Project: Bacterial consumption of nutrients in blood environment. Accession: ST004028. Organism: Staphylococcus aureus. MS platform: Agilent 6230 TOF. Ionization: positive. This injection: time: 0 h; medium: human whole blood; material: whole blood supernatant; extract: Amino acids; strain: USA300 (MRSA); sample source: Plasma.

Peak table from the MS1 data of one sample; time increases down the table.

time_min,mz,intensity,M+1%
12.00,210.121,2.0e4,-
12.00,667.339,1.5e4,-
12.00,310.199,1.5e4,-
12.00,692.332,1.5e4,-
12.00,353.142,1.4e4,-
12.00,285.124,1.4e4,-
12.00,616.283,1.4e4,54
12.00,347.143,1.3e4,-
12.00,502.264,1.3e4,-
12.00,857.403,1.1e4,-
12.00,495.247,1.1e4,-
12.00,705.297,1.1e4,-
12.00,541.251,1.1e4,-
12.00,881.376,1.0e4,61
12.00,525.264,9.9e3,-
12.00,753.307,9.3e3,-
12.00,417.125,9.2e3,-
12.00,732.316,9.2e3,-
12.00,629.296,9.1e3,-
12.00,500.241,8.7e3,-
12.00,580.308,7.9e3,-
12.02,186.072,2.0e4,-
12.02,331.160,1.7e4,-
12.02,409.192,1.5e4,-
12.02,217.154,1.4e4,-
12.02,239.139,8.8e3,-
12.02,718.331,8.7e3,-
12.02,999.428,8.7e3,-
12.02,605.409,8.5e3,-
12.04,192.078,5.0e4,-
12.04,208.052,2.4e4,-
12.04,556.281,1.6e4,-
12.04,93.091,1.3e4,-
12.04,1002.453,1.1e4,94
12.04,490.228,8.4e3,-
12.04,144.118,7.9e3,-
12.05,338.180,2.6e4,-
12.05,188.139,2.6e4,-
12.05,114.092,1.7e4,-
12.05,734.391,1.2e4,-
12.05,55.052,1.2e4,-
12.05,233.105,1.1e4,-
12.07,712.411,5.1e4,43
12.07,61.055,3.0e4,-
12.07,257.130,2.3e4,-
12.07,291.152,1.3e4,-
12.07,265.104,1.2e4,-
12.07,429.319,8.9e3,-
12.07,675.318,8.8e3,-
12.07,408.315,8.4e3,-
12.09,278.216,2.6e4,-
12.09,195.123,1.2e4,-
12.09,260.168,8.2e3,-
12.09,323.170,8.1e3,-
12.10,250.181,1.9e4,-
12.10,405.116,1.8e4,-
12.10,406.333,1.8e4,-
12.10,266.160,1.7e4,-
12.10,422.305,1.4e4,-
12.10,311.146,1.3e4,-
12.10,166.129,1.1e4,-
12.10,251.124,9.2e3,-
12.10,360.327,8.2e3,-
12.12,181.100,4.0e4,-
12.12,87.053,1.7e4,-
12.12,447.147,1.5e4,-
12.12,74.060,1.4e4,-
12.12,281.156,9.1e3,-
12.12,327.141,9.0e3,-
12.14,120.108,5.0e4,-
12.14,108.081,2.5e4,-
12.14,345.694,2.1e4,-
12.14,217.109,1.9e4,-
12.14,402.201,1.5e4,43
12.14,265.158,1.5e4,-
12.14,289.131,1.2e4,-
12.14,71.049,1.1e4,-
12.14,239.121,1.1e4,-
12.14,471.110,9.8e3,-
12.14,346.201,9.6e3,-
12.14,294.683,9.1e3,-
12.15,169.085,3.9e4,-
12.15,284.140,3.6e4,-
12.15,118.530,3.3e4,-
12.15,109.524,3.0e4,-
12.15,189.058,2.0e4,-
12.15,166.092,1.6e4,-
12.15,182.130,1.4e4,-
12.15,252.643,8.2e3,-
12.15,482.277,7.9e3,-
12.17,108.044,4.2e4,-
12.17,82.998,3.4e4,-
12.17,182.989,3.1e4,-
12.17,89.010,1.9e4,-
12.17,118.031,1.6e4,-
12.17,293.159,1.3e4,-
12.17,221.117,1.0e4,-
12.17,394.246,9.6e3,-
12.17,97.517,9.5e3,-
12.19,316.171,2.7e4,36
12.19,224.016,2.7e4,-
12.19,123.568,2.6e4,-
12.19,126.066,2.3e4,-
12.19,200.008,2.1e4,-
12.19,141.961,1.6e4,-
12.19,68.996,1.3e4,-
12.19,82.503,9.0e3,-
12.19,251.118,8.7e3,-
12.20,135.087,5.0e4,-
12.20,94.547,4.6e4,-
12.20,112.019,3.1e4,-
12.20,241.039,2.8e4,-
12.20,270.160,2.5e4,-
12.20,75.014,2.5e4,-
12.20,155.597,1.6e4,-
12.20,240.032,9.7e3,-
12.20,115.556,8.6e3,-
12.20,251.185,8.4e3,-
12.22,76.029,2.7e4,-
12.22,255.144,2.5e4,-
12.22,74.527,2.5e4,-
12.22,304.165,1.9e4,-
12.22,353.128,1.6e4,-
12.22,216.094,1.6e4,-
12.22,67.522,1.2e4,-
12.22,215.641,1.2e4,-
12.22,68.021,9.7e3,-
12.24,226.016,3.4e4,-
12.24,195.126,2.2e4,-
12.24,192.064,2.0e4,-
12.24,228.013,1.5e4,-
12.24,130.080,1.3e4,-
12.24,355.285,1.2e4,-
12.24,305.153,1.1e4,-
12.24,113.039,9.9e3,-
12.24,143.961,9.1e3,-
12.24,150.518,9.0e3,-
12.25,164.037,3.1e4,-
12.25,184.988,2.7e4,-
12.25,282.039,1.3e4,-
12.25,149.578,1.3e4,-
12.25,300.037,1.2e4,-
12.25,186.986,1.2e4,-
12.25,185.602,1.1e4,-
12.25,159.096,1.0e4,-
12.25,266.083,1.0e4,-
12.25,191.547,9.4e3,-
12.25,196.104,9.0e3,-
12.25,344.051,7.9e3,-
12.27,159.015,1.8e4,-
12.27,179.541,1.7e4,-
12.27,193.557,1.5e4,-
12.27,285.118,1.4e4,-
12.27,391.081,1.2e4,-
12.27,356.055,1.0e4,-
12.27,479.301,9.8e3,-
12.27,375.092,8.9e3,-
12.27,399.192,8.3e3,-
12.29,176.042,4.3e4,-
12.29,116.057,2.9e4,-
12.29,134.058,2.9e4,-
12.29,232.108,2.0e4,-
12.29,303.035,1.4e4,-
12.29,62.023,1.4e4,-
12.29,196.555,1.3e4,-
12.29,302.135,1.1e4,-
12.29,114.057,1.0e4,-
12.29,195.062,9.3e3,-
12.29,133.558,8.6e3,-
12.29,249.015,8.4e3,-
12.29,205.565,8.1e3,-
12.30,112.554,2.0e4,-
12.30,288.205,1.9e4,-
12.30,147.004,1.7e4,-
12.30,105.997,1.3e4,-
12.30,257.030,1.1e4,-
12.30,69.984,9.8e3,-
12.30,444.985,8.6e3,-
12.30,136.014,8.5e3,-
12.32,193.060,3.8e4,-
12.32,298.013,3.5e4,-
12.32,199.116,2.6e4,-
12.32,177.090,2.5e4,-
12.32,144.607,2.5e4,-
12.32,129.025,2.4e4,-
12.32,299.050,2.3e4,-
12.32,167.534,1.9e4,-
12.32,210.090,1.8e4,-
12.32,284.134,1.6e4,-
12.32,126.507,1.5e4,-
12.32,135.515,1.2e4,-
12.32,256.102,8.1e3,-
12.34,132.075,3.9e4,-
12.34,345.226,3.6e4,44
12.34,260.199,3.6e4,-
12.34,265.179,3.1e4,-
12.34,151.036,3.1e4,-
12.34,155.529,2.6e4,-
12.34,215.096,2.2e4,-
12.34,317.037,2.2e4,-
12.34,211.083,2.1e4,-
12.34,104.054,1.3e4,-
12.34,208.561,1.2e4,-
12.34,301.056,1.0e4,-
12.34,164.536,1.0e4,-
12.35,135.015,4.7e4,-
12.35,130.603,4.4e4,-
12.35,229.100,1.9e4,-
12.35,130.004,1.9e4,-
12.35,188.055,1.7e4,-
12.35,144.997,1.6e4,-
12.35,194.060,1.2e4,-
12.35,689.435,1.1e4,-
12.35,240.154,9.7e3,-
12.35,239.117,8.7e3,-
12.35,241.204,8.0e3,-
12.37,279.190,1.9e4,-
12.37,117.571,1.3e4,-
12.37,158.081,9.5e3,-
12.39,130.083,1.8e4,-
12.39,327.075,9.7e3,-
12.39,172.116,9.1e3,-
12.39,295.049,9.1e3,-
12.40,179.095,4.4e4,-
12.40,283.102,2.3e4,-
12.40,158.578,1.7e4,-
12.40,304.164,1.3e4,-
12.40,249.096,1.3e4,-
12.40,281.000,8.7e3,-
12.42,205.052,3.1e4,-
12.42,175.523,2.6e4,-
12.42,137.068,2.0e4,-
12.42,271.103,1.8e4,-
12.42,286.541,1.3e4,-
12.42,296.976,1.3e4,-
12.42,185.600,1.2e4,-
12.42,339.209,1.1e4,-
12.42,249.013,1.1e4,-
12.42,121.555,9.3e3,-
12.44,172.028,5.1e4,-
12.44,272.964,4.9e4,-
12.44,221.561,4.7e4,-
12.44,317.132,3.4e4,-
12.44,204.545,3.4e4,-
12.44,163.519,3.3e4,-
12.44,300.116,2.8e4,-
12.44,263.089,2.7e4,-
12.44,246.072,2.6e4,-
12.44,389.047,2.2e4,-
12.44,134.496,2.1e4,-
12.44,213.568,2.1e4,-
12.44,157.024,1.8e4,-
12.44,189.054,1.7e4,-
12.44,155.008,1.6e4,-
12.44,196.038,1.5e4,-
12.44,114.015,1.3e4,-
12.44,237.013,1.3e4,-
12.44,113.981,1.2e4,-
12.44,163.582,1.2e4,-
12.44,362.682,1.1e4,-
12.44,159.101,1.1e4,-
12.44,142.068,9.7e3,-
12.44,143.506,9.3e3,-
12.44,391.065,8.8e3,-
12.44,266.172,8.6e3,-
12.45,307.658,4.0e4,41
12.45,265.179,3.2e4,-
12.45,256.986,2.4e4,-
12.45,214.921,2.3e4,-
12.45,138.584,2.1e4,-
12.45,372.032,2.0e4,-
12.45,262.115,1.9e4,-
12.45,288.116,1.7e4,-
12.45,207.989,1.4e4,-
12.45,257.521,1.1e4,-
12.45,190.984,1.1e4,-
12.45,93.505,1.1e4,-
12.45,109.577,1.0e4,-
12.45,360.032,1.0e4,-
12.45,338.215,9.3e3,-
12.45,269.525,9.1e3,-
12.45,150.573,9.0e3,-
12.45,377.050,8.8e3,-
12.47,142.564,4.2e4,-
12.47,151.071,3.5e4,-
12.47,56.976,1.8e4,-
12.47,278.034,1.5e4,-
12.47,302.131,1.3e4,-
12.47,222.076,1.3e4,-
12.47,373.067,1.3e4,-
12.47,273.113,1.2e4,-
12.47,319.147,1.0e4,-
12.47,319.016,9.8e3,-
12.47,355.020,9.7e3,-
12.47,255.949,9.3e3,-
12.47,598.334,7.9e3,-
12.49,253.132,4.0e4,-
12.49,203.060,3.9e4,-
12.49,246.121,1.9e4,-
12.49,272.087,1.8e4,-
12.49,303.030,1.4e4,-
12.49,249.102,1.4e4,-
12.49,300.032,9.5e3,-
12.49,255.110,8.8e3,-
12.49,281.004,8.7e3,-
12.50,199.115,2.8e4,-
12.50,316.027,1.9e4,-
12.50,299.044,1.8e4,-
12.50,176.549,1.7e4,-
12.50,310.190,1.6e4,-
12.50,310.060,1.2e4,-
12.50,219.058,1.0e4,-
12.50,270.110,9.5e3,-
12.50,393.669,8.6e3,-
12.50,115.554,7.9e3,-
12.52,246.180,3.9e4,-
12.52,151.114,2.4e4,-
12.52,232.110,2.0e4,-
12.52,112.551,1.8e4,-
12.52,233.115,1.8e4,-
12.52,124.583,1.5e4,-
12.52,234.144,1.5e4,-
12.52,229.052,1.4e4,-
12.52,145.101,1.2e4,-
12.52,282.036,1.1e4,-
12.52,128.951,8.4e3,-
12.54,248.161,2.3e4,-
12.54,241.040,1.9e4,-
12.54,210.092,1.5e4,-
12.54,216.090,1.4e4,-
12.55,204.131,2.6e4,-
12.55,144.107,2.1e4,-
12.55,317.687,1.1e4,-
12.55,329.974,9.0e3,-
12.57,366.217,4.6e4,-
12.57,218.153,2.2e4,-
12.57,392.218,1.9e4,78
12.57,130.086,1.8e4,-
12.57,568.844,1.8e4,67
12.57,109.577,1.3e4,-
12.57,277.099,1.0e4,-
12.57,159.112,9.9e3,-
12.57,266.028,9.5e3,-
12.59,229.114,1.6e4,-
12.59,323.671,1.2e4,-
12.59,526.823,8.8e3,-
12.59,228.665,8.5e3,-
12.60,344.211,2.7e4,-
12.60,112.549,1.4e4,-
12.60,237.009,1.3e4,-
12.60,362.682,1.0e4,-
12.62,215.093,1.6e4,-
12.62,200.038,1.3e4,-
12.62,324.191,1.1e4,-
12.62,598.336,1.0e4,-
12.64,61.030,3.9e4,-
12.64,310.673,8.3e3,-
12.64,272.177,8.1e3,-
12.65,401.731,1.2e4,-
12.65,270.106,9.7e3,-
12.65,207.642,8.9e3,-
12.65,329.971,7.8e3,-
12.67,360.692,2.6e4,42
12.67,446.248,2.4e4,-
12.67,311.171,8.5e3,-
12.69,287.165,1.3e4,-
12.69,573.318,1.2e4,-
12.69,318.021,9.9e3,-
12.70,193.626,3.3e4,-
12.70,471.296,2.9e4,-
12.70,315.205,2.0e4,-
12.70,178.620,1.5e4,-
12.70,386.243,9.8e3,-
12.72,158.107,4.2e4,-
12.72,243.663,3.1e4,-
12.72,322.191,1.7e4,-
12.72,295.209,1.3e4,-
12.72,142.089,1.1e4,-
12.75,89.105,4.6e4,-
12.75,340.187,3.5e4,32
12.75,333.032,1.8e4,-
12.75,390.757,1.8e4,56
12.75,186.618,1.3e4,-
12.75,233.971,1.1e4,-
12.75,679.356,1.1e4,-
12.77,113.107,2.0e4,-
12.77,341.221,1.3e4,-
12.79,525.343,3.2e4,31
12.79,283.691,1.4e4,-
12.79,382.691,1.3e4,-
12.79,316.688,1.2e4,-
12.79,292.198,8.9e3,-
12.80,526.822,1.0e4,-
12.80,276.033,8.0e3,-
12.82,227.658,5.0e4,42
12.82,232.121,2.0e4,-
12.82,462.237,1.4e4,-
12.82,285.027,1.1e4,-
12.82,454.306,1.0e4,-
12.82,223.201,9.6e3,-
